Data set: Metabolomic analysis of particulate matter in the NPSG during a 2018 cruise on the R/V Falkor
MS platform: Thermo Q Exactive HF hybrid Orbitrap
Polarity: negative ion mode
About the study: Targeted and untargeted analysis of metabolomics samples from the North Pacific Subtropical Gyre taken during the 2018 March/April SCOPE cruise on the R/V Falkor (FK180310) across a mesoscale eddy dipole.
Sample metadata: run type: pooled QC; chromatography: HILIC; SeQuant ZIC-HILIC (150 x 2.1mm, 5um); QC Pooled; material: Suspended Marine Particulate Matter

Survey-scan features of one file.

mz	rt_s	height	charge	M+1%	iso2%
243.919	1285	2.9e5	-	-	-
87.008	1285	2.8e5	-	-	-
747.753	1285	2.7e5	-	-	-
80.964	1285	2.7e5	-	-	-
788.090	1285	2.3e5	-	-	-
399.884	1285	2.1e5	-	-	-
769.771	1286	4.5e5	-	-	-
527.330	1286	4.5e5	-	-	-
767.749	1286	4.5e5	-	-	-
754.418	1287	5.3e5	-	-	-
878.210	1287	4.4e5	-	-	-
825.394	1287	3.3e5	-	-	-
697.279	1287	3.2e5	-	-	-
313.918	1287	2.7e5	-	-	-
832.714	1287	2.6e5	-	-	-
133.040	1287	2.2e5	-	-	-
503.824	1288	6.7e5	-	-	-
82.040	1288	6.4e5	-	-	-
111.055	1288	6.3e5	-	-	-
133.051	1288	6.3e5	-	-	-
157.051	1288	6.3e5	-	-	-
817.396	1288	6.2e5	-	-	-
123.055	1288	6.2e5	-	-	-
562.799	1288	6.1e5	-	-	-
840.700	1288	6.0e5	-	-	-
711.431	1288	5.9e5	-	-	-
147.067	1288	5.9e5	-	-	-
159.067	1288	5.8e5	-	-	-
587.798	1288	5.4e5	-	-	-
137.035	1288	5.4e5	-	-	-
171.067	1288	5.4e5	-	-	-
189.078	1288	5.4e5	-	-	-
160.051	1288	5.2e5	-	-	-
99.019	1288	5.0e5	-	-	-
202.073	1288	5.0e5	-	-	-
186.078	1288	4.9e5	-	-	-
97.040	1288	4.8e5	-	-	-
852.715	1288	4.7e5	-	-	-
138.066	1288	4.7e5	-	-	-
162.066	1288	4.6e5	-	-	-
833.728	1288	4.6e5	-	-	-
187.062	1288	4.5e5	-	-	-
71.982	1288	4.3e5	-	-	-
74.024	1288	4.1e5	-	-	-
171.960	1288	3.7e5	-	-	-
90.009	1288	3.4e5	-	-	-
717.446	1288	3.3e5	-	-	-
67.029	1288	3.3e5	-	-	-
144.056	1288	3.3e5	-	-	-
814.233	1288	3.2e5	-	-	-
75.008	1288	2.9e5	-	-	-
376.907	1288	2.5e5	-	-	-
146.035	1288	2.2e5	-	-	-
719.097	1289	6.7e5	3	66	-
417.895	1289	6.5e5	-	-	-
245.959	1289	5.5e5	-	-	-
779.731	1289	4.5e5	-	-	-
139.993	1289	4.1e5	-	-	-
335.398	1289	3.3e5	-	-	-
239.930	1289	3.0e5	-	-	-
181.958	1289	2.6e5	-	-	-
356.873	1289	2.5e5	-	-	-
138.941	1289	2.4e5	-	-	-
310.935	1289	2.3e5	-	-	-
115.039	1289	1.4e5	-	-	-
726.749	1290	6.5e5	-	-	-
178.933	1290	5.8e5	-	-	-
789.739	1290	4.3e5	-	-	-
116.958	1290	3.4e5	-	-	-
483.867	1290	3.3e5	-	-	-
